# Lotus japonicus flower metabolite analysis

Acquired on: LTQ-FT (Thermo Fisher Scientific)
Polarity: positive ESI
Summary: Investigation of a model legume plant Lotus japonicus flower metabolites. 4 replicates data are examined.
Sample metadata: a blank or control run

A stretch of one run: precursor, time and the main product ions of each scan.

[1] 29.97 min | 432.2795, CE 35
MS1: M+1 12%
415.189 [999]
416.160 [181]

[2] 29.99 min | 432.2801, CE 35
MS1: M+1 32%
397.175 [13]
415.193 [999]
416.282 [174]

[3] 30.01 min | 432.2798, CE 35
415.169 [999]
416.166 [196]

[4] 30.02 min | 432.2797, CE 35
415.164 [999]
416.189 [179]

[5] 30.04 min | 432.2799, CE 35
397.039 [12]
415.185 [999]
416.182 [180]

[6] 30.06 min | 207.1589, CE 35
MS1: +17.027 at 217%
89.072 [294]
101.113 [17]
133.114 [512]
134.174 [12]
145.163 [307]
151.100 [999]
152.145 [22]
189.085 [16]

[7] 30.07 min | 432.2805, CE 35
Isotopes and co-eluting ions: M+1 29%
415.188 [999]
416.213 [183]

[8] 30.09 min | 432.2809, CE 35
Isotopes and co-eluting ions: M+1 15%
415.194 [999]
416.202 [171]

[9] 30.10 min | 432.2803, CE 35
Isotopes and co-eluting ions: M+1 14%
415.180 [999]
416.278 [187]

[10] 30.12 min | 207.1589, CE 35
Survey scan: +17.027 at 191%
89.064 [294]
101.136 [25]
107.018 [12]
119.054 [11]
133.128 [541]
145.160 [303]
151.148 [999]
152.165 [36]
163.083 [12]
189.123 [19]

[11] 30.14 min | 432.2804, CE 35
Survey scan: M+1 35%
415.202 [999]
416.185 [158]

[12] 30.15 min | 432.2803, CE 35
396.969 [10]
415.227 [999]
416.274 [159]

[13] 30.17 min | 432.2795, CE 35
415.206 [999]
416.271 [182]

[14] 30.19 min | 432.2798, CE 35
396.903 [11]
415.143 [999]
416.285 [160]

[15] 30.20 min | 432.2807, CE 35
415.156 [999]
416.176 [178]

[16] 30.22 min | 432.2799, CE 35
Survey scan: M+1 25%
415.206 [999]
416.295 [170]

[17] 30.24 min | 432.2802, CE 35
415.218 [999]
416.282 [179]

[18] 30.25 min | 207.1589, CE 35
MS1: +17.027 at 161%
119.154 [10]
133.111 [543]
145.092 [296]
151.102 [999]
152.151 [14]
163.163 [13]
189.064 [13]

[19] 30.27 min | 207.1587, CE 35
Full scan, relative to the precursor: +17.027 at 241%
89.095 [291]
101.034 [20]
119.079 [14]
133.151 [511]
145.106 [300]
151.082 [999]
152.154 [20]
163.149 [10]
189.184 [15]

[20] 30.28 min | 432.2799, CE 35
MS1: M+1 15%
415.197 [999]
416.180 [179]

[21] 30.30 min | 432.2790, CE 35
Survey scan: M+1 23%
415.142 [999]
416.222 [191]

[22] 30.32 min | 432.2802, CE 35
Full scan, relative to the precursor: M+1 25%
415.197 [999]
416.266 [153]

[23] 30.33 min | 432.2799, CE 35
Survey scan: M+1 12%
415.181 [999]
416.266 [173]

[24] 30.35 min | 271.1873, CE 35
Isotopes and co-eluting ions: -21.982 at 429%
135.107 [73]
158.954 [57]
224.028 [58]
225.172 [305]
227.166 [105]
228.997 [428]
230.086 [288]
231.009 [999]
239.140 [279]
242.952 [54]
252.084 [105]
253.006 [427]
254.148 [131]
255.168 [57]

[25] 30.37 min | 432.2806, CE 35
397.008 [11]
415.202 [999]
416.285 [164]

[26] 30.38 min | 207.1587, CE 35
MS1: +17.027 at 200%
89.122 [266]
101.038 [22]
107.148 [13]
133.090 [503]
134.161 [16]
145.079 [281]
151.122 [999]
152.174 [27]
189.116 [15]

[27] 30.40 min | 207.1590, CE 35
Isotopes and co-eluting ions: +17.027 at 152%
89.077 [280]
101.117 [19]
107.049 [13]
133.078 [548]
134.115 [23]
145.094 [326]
146.150 [18]
151.055 [999]
152.187 [21]
161.163 [10]
189.166 [18]

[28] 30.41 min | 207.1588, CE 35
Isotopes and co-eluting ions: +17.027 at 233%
101.116 [20]
133.074 [536]
134.094 [20]
145.064 [311]
146.131 [11]
151.089 [999]
152.173 [35]
163.174 [11]
189.119 [14]

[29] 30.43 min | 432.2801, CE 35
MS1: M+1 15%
397.092 [11]
415.133 [999]
416.237 [167]

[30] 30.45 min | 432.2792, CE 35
415.166 [999]
416.157 [166]

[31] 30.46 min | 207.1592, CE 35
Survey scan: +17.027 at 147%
101.127 [19]
133.085 [497]
134.062 [16]
145.068 [329]
151.122 [999]
152.116 [31]
167.039 [11]
188.210 [13]
189.191 [16]

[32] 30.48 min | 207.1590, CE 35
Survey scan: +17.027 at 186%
101.129 [19]
119.033 [12]
134.138 [13]
145.113 [313]
151.135 [999]
152.114 [28]
189.104 [14]

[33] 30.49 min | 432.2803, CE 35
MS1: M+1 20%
415.190 [999]
416.285 [190]

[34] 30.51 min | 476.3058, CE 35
265.195 [12]
415.430 [11]
459.154 [999]
460.206 [174]

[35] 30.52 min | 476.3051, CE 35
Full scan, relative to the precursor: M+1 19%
265.119 [11]
353.172 [11]
459.211 [999]
460.185 [177]

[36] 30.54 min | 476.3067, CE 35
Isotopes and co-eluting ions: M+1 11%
353.103 [13]
371.307 [12]
459.188 [999]
460.266 [170]

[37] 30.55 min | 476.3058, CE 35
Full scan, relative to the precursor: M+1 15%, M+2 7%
264.982 [12]
353.164 [10]
371.254 [12]
415.272 [10]
441.152 [10]
459.208 [999]
460.198 [197]

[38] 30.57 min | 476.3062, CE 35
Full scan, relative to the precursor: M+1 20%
371.283 [13]
441.150 [10]
459.198 [999]
460.212 [192]

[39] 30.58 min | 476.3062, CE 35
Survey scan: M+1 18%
177.113 [11]
371.199 [13]
459.190 [999]
460.167 [195]

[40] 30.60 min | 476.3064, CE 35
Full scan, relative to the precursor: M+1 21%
353.130 [18]
371.286 [11]
415.121 [11]
459.172 [999]
460.178 [183]

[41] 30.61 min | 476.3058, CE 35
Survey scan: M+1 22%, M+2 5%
415.232 [14]
459.149 [999]
460.143 [177]

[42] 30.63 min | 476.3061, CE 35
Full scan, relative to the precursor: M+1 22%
177.219 [13]
309.045 [12]
353.044 [11]
371.317 [10]
415.202 [11]
459.204 [999]
460.315 [164]

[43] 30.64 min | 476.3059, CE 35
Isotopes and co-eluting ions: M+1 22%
177.076 [10]
265.251 [10]
353.019 [12]
441.193 [11]
459.205 [999]
460.224 [180]

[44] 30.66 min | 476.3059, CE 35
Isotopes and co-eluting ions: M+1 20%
353.262 [11]
459.209 [999]
460.268 [177]

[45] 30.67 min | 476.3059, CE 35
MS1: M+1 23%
265.230 [15]
459.220 [999]
460.237 [177]

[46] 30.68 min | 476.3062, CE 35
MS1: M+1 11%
177.061 [10]
265.102 [13]
371.165 [11]
441.163 [12]
459.202 [999]
460.214 [176]

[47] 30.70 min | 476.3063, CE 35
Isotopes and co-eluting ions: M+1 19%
309.222 [11]
441.023 [10]
459.226 [999]
460.261 [180]

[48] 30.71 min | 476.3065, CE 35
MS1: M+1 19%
415.263 [12]
459.197 [999]
460.218 [209]

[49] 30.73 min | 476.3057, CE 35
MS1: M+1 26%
265.012 [11]
309.122 [10]
353.116 [16]
371.292 [14]
441.062 [11]
459.191 [999]
460.272 [183]

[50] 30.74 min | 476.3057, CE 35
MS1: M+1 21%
265.115 [11]
353.197 [14]
441.037 [13]
459.221 [999]
460.205 [177]

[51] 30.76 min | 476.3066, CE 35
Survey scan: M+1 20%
177.085 [11]
265.085 [13]
371.170 [14]
459.217 [999]
460.194 [172]

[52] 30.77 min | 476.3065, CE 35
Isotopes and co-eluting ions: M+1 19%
459.205 [999]
460.273 [164]

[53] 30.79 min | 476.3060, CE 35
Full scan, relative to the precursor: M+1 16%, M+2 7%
177.194 [13]
265.145 [11]
353.129 [11]
371.327 [17]
441.154 [19]
459.213 [999]
460.242 [204]

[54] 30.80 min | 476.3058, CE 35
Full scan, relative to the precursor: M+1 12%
371.183 [12]
441.146 [11]
459.208 [999]
460.191 [190]

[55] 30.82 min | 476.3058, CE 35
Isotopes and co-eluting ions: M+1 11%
352.990 [14]
371.367 [15]
415.307 [13]
459.183 [999]
460.167 [201]

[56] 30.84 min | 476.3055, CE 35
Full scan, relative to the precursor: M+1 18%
353.189 [13]
371.313 [13]
459.125 [999]
460.176 [168]

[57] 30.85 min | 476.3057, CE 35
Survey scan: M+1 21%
177.061 [13]
353.001 [11]
371.237 [11]
441.156 [14]
459.152 [999]
460.178 [190]

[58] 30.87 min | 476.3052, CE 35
317.104 [10]
415.257 [13]
440.979 [10]
459.221 [999]
460.300 [176]

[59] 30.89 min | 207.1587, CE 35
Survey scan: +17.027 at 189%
101.064 [19]
133.056 [494]
134.156 [24]
145.076 [287]
146.186 [13]
151.067 [999]
152.093 [28]
189.071 [15]

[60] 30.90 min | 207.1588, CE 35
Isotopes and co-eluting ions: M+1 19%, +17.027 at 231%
107.123 [14]
119.152 [16]
133.086 [573]
134.171 [20]
145.058 [351]
146.109 [17]
151.163 [999]
189.177 [17]

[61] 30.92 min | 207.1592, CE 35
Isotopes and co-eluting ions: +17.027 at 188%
89.063 [302]
101.094 [22]
133.138 [552]
145.073 [307]
151.107 [999]
152.162 [19]
189.022 [17]

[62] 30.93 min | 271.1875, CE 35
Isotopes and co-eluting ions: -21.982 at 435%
127.015 [63]
135.064 [128]
141.170 [76]
190.866 [59]
192.931 [59]
201.190 [87]
225.180 [218]
227.239 [169]
229.010 [259]
229.977 [324]
231.045 [999]
239.154 [448]
254.165 [155]
255.044 [74]

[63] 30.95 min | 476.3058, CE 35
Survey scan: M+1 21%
177.138 [11]
317.130 [16]
353.237 [10]
441.046 [11]
459.204 [999]
460.317 [177]

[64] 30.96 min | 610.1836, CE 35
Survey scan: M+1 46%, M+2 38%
221.142 [52]
251.133 [16]
266.978 [231]
268.096 [45]
281.059 [93]
282.143 [23]
284.968 [41]
298.749 [22]
355.047 [999]
356.066 [278]
370.940 [39]
371.937 [18]
414.960 [25]
576.893 [20]

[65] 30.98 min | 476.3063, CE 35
265.092 [10]
309.153 [10]
317.087 [18]
441.333 [13]
459.180 [999]
460.270 [181]

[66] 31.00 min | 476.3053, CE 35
177.117 [11]
265.042 [13]
316.994 [14]
353.191 [14]
371.292 [11]
415.271 [13]
428.946 [11]
459.154 [999]
460.198 [184]

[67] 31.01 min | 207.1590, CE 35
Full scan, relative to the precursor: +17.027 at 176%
89.094 [298]
101.107 [18]
107.138 [18]
145.113 [294]
151.097 [999]
152.171 [32]
189.059 [16]

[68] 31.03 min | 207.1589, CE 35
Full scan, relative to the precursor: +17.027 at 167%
89.052 [262]
101.096 [15]
107.050 [14]
119.121 [14]
133.050 [488]
134.084 [14]
145.061 [316]
151.099 [999]
152.070 [31]
163.172 [13]
189.237 [14]

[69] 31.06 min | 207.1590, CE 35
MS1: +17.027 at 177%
89.054 [257]
101.033 [20]
133.093 [486]
145.158 [297]
151.058 [999]
152.125 [28]
189.121 [22]

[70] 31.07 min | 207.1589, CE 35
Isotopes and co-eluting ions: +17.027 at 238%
89.094 [269]
101.133 [21]
133.095 [535]
145.113 [327]
146.140 [10]
151.057 [999]
152.160 [27]
189.109 [21]

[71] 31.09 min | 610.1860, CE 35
221.149 [56]
251.119 [26]
267.019 [227]
268.022 [48]
281.050 [88]
282.079 [31]
284.861 [46]
354.985 [999]
356.096 [236]
370.887 [41]
372.117 [15]
414.956 [19]
576.714 [17]
577.837 [14]

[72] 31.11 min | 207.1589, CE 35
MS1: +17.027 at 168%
89.068 [262]
101.018 [18]
133.071 [522]
134.130 [14]
145.125 [325]
146.184 [11]
151.063 [999]
152.175 [26]
189.221 [15]

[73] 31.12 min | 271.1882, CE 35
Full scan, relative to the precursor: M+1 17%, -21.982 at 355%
135.076 [95]
203.200 [67]
225.088 [607]
226.180 [77]
227.105 [140]
229.003 [357]
229.926 [449]
230.975 [999]
239.194 [310]
246.818 [77]
252.266 [230]
253.115 [615]
254.201 [171]
255.037 [154]

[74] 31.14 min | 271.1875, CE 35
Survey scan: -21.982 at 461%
135.044 [93]
198.057 [38]
211.238 [52]
223.034 [44]
224.053 [44]
225.120 [235]
228.985 [327]
229.951 [211]
230.963 [999]
239.252 [213]
244.923 [49]
246.946 [50]
248.855 [58]
253.203 [386]

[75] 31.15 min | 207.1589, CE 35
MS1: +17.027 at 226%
101.027 [21]
107.116 [19]
119.116 [11]
145.171 [342]
151.073 [999]
152.157 [23]
189.022 [20]

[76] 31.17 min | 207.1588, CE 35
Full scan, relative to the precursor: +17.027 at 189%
89.073 [294]
101.062 [16]
107.115 [17]
145.107 [333]
151.044 [999]
152.168 [18]
189.106 [19]

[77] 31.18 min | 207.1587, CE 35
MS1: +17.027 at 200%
89.084 [299]
101.140 [20]
107.057 [14]
119.113 [14]
133.111 [532]
134.102 [17]
145.121 [298]
151.049 [999]
152.046 [25]
189.157 [16]

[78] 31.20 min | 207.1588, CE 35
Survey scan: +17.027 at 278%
107.139 [26]
133.087 [555]
134.155 [14]
145.081 [300]
146.158 [15]
151.116 [999]
152.117 [28]
189.141 [13]

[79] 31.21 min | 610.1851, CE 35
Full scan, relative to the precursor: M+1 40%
221.186 [65]
251.020 [21]
267.011 [210]
267.980 [42]
281.069 [98]
282.069 [24]
284.859 [30]
298.797 [16]
355.072 [999]
356.069 [216]
370.965 [47]
372.096 [13]
414.898 [17]
576.914 [21]

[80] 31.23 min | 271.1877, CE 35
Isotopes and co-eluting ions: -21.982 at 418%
134.937 [102]
207.025 [97]
223.951 [99]
225.031 [414]
227.120 [80]
229.038 [415]
230.228 [608]
230.970 [999]
235.142 [144]
239.203 [337]
248.064 [113]
250.169 [74]
253.243 [665]
254.276 [123]

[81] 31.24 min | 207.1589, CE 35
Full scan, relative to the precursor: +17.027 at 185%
89.068 [282]
101.103 [17]
107.146 [26]
133.076 [530]
145.191 [292]
151.067 [999]
152.157 [24]
163.197 [14]
189.085 [19]

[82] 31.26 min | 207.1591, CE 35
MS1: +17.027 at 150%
89.100 [283]
101.080 [19]
107.035 [17]
119.121 [12]
133.097 [551]
134.151 [12]
145.093 [314]
151.081 [999]
152.182 [28]
163.204 [10]

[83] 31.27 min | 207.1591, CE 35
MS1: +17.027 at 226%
89.083 [263]
101.046 [18]
133.144 [513]
145.073 [290]
151.088 [999]
152.175 [20]
163.187 [11]
189.086 [11]

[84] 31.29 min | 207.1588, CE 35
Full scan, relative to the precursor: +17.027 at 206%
89.123 [281]
101.074 [22]
119.124 [12]
145.090 [338]
146.175 [13]
151.044 [999]
152.180 [24]
189.225 [18]

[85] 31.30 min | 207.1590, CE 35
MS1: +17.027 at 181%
89.090 [286]
133.157 [543]
145.060 [297]
151.099 [999]
152.123 [28]
163.210 [14]
189.125 [13]

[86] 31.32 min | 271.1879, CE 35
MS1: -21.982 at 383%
134.995 [113]
211.178 [89]
224.998 [465]
226.021 [99]
227.132 [110]
229.003 [342]
230.006 [223]
230.942 [999]
239.232 [263]
242.114 [78]
248.075 [73]
253.148 [453]
254.223 [149]
255.143 [73]

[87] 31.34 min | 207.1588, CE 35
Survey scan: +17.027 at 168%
89.053 [299]
101.113 [21]
107.125 [18]
119.095 [15]
133.050 [552]
134.156 [22]
145.094 [296]
151.065 [999]
152.076 [34]
189.181 [13]

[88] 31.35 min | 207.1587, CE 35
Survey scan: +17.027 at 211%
89.107 [258]
101.092 [20]
107.141 [21]
134.147 [19]
145.083 [327]
146.193 [13]
151.101 [999]
189.034 [21]

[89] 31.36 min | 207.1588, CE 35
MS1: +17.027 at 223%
107.113 [25]
134.178 [15]
145.157 [294]
146.156 [15]
151.085 [999]
152.201 [31]
188.143 [10]
189.114 [13]

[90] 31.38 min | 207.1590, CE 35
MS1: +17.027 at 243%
101.122 [19]
107.029 [17]
119.080 [14]
133.154 [513]
145.141 [320]
151.042 [999]
152.191 [22]
163.171 [11]
189.046 [17]

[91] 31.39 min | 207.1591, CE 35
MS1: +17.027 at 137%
119.049 [12]
133.174 [531]
134.173 [16]
145.095 [316]
146.122 [13]
151.057 [999]
152.144 [25]
163.037 [10]
189.166 [17]
